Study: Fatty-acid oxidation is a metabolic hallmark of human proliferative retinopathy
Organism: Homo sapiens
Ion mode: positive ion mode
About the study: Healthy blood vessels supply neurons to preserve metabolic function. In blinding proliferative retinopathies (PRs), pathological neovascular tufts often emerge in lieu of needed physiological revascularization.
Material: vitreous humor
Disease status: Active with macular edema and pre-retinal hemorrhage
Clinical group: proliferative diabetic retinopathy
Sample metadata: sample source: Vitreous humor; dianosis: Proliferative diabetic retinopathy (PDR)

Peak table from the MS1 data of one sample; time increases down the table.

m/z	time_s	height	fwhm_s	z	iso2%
214.085	402	1.0e5	13	-	-
84.508	402	9.1e4	3	-	-
162.112	402	8.4e4	4	-	-
147.076	402	5.9e4	4	-	-
758.569	403	1.0e6	4	1	-
780.551	403	8.8e4	4	1	-
184.073	403	6.7e4	6	-	-
329.316	404	4.3e5	4	1	-
732.554	404	1.7e5	5	1	-
120.065	404	9.3e4	27	-	-
214.085	404	7.8e4	6	-	-
234.927	404	6.7e4	10	-	-
746.605	404	6.4e4	5	-	-
144.138	405	2.4e5	4	1	-
304.894	405	6.7e4	5	-	-
147.993	405	6.2e4	4	-	-
319.166	405	1.2e5	5	1	-
102.128	406	6.3e5	6	-	-
734.569	406	4.1e5	4	1	12
174.014	406	3.1e5	5	1	-
135.003	407	7.3e5	8	-	-
203.052	407	4.2e5	19	-	-
128.131	407	7.3e5	2	-	-
118.065	407	5.8e5	35	-	-
520.333	407	6.1e4	6	-	-
756.551	408	1.0e5	4	1	-
274.086	408	6.8e4	4	-	-
393.309	409	7.6e5	5	1	-
217.107	409	6.3e5	13	-	-
287.993	409	6.9e4	3	-	-
390.051	409	6.0e4	5	-	-
371.327	409	4.3e5	4	1	-
149.060	409	4.1e5	5	1	-
131.049	409	2.4e5	4	-	-
397.111	409	1.6e5	3	1	-
188.068	409	1.5e5	4	-	-
190.086	409	1.1e5	4	-	-
473.149	409	9.9e4	4	-	-
103.054	409	9.2e4	4	-	-
110.098	409	8.7e4	2	-	-
706.538	409	8.1e4	4	1	-
465.098	409	6.6e4	4	-	-
592.222	409	6.5e4	3	-	-
335.996	409	5.9e4	4	-	-
278.038	409	5.7e4	5	-	-
157.110	410	2.3e5	4	-	-
196.118	410	1.7e5	4	-	-
126.118	410	1.3e5	4	-	-
172.124	410	7.2e4	4	-	-
198.136	410	5.9e4	4	-	-
113.087	410	5.7e4	3	-	-
88.076	410	7.0e5	5	1	-
217.094	410	2.6e5	4	-	-
405.161	410	2.6e5	4	1	-
346.025	410	1.5e5	5	-	-
109.092	410	1.4e5	4	-	-
413.211	410	1.4e5	3	1	-
137.087	410	1.2e5	4	-	-
166.089	410	1.1e5	3	-	-
156.104	410	7.1e4	4	-	-
481.199	410	7.1e4	3	-	-
286.088	410	5.9e4	5	-	-
217.107	411	5.8e5	2	-	-
354.075	411	1.6e5	5	-	-
398.101	411	6.7e4	5	-	-
364.121	411	1.7e5	7	1	-
260.106	412	2.7e5	4	1	-
406.132	412	2.0e5	4	1	-
421.156	413	7.4e4	4	-	-
136.076	413	1.1e6	4	1	-
217.107	413	6.0e5	28	-	-
210.058	413	1.6e5	31	-	-
429.101	413	1.1e5	3	-	-
462.146	413	1.0e5	46	-	-
406.046	413	6.7e4	4	-	-
204.063	413	5.9e4	3	-	-
114.091	414	7.8e5	30	-	-
123.044	414	2.5e5	4	-	-
147.044	414	1.3e5	4	-	-
119.049	414	1.3e5	4	-	-
497.088	414	5.9e4	4	-	-
301.285	414	1.1e6	4	1	-
122.096	414	3.0e5	5	1	-
362.020	414	1.9e5	5	-	-
294.032	414	7.7e4	5	-	-
214.084	414	7.3e4	14	-	-
97.076	414	6.9e4	9	-	-
351.991	415	5.9e4	5	-	-
370.295	415	5.8e4	4	-	-
112.039	416	8.0e4	4	-	-
259.202	416	6.7e4	4	-	-
174.149	417	6.7e5	5	1	-
158.961	418	1.2e5	15	-	-
320.149	418	6.9e4	30	-	-
303.884	419	1.2e5	4	-	-
88.112	419	9.7e4	47	-	-
299.889	419	7.4e4	7	-	-
123.964	419	6.6e4	3	-	-
171.993	419	6.5e4	9	-	-
199.988	419	6.3e4	12	-	-
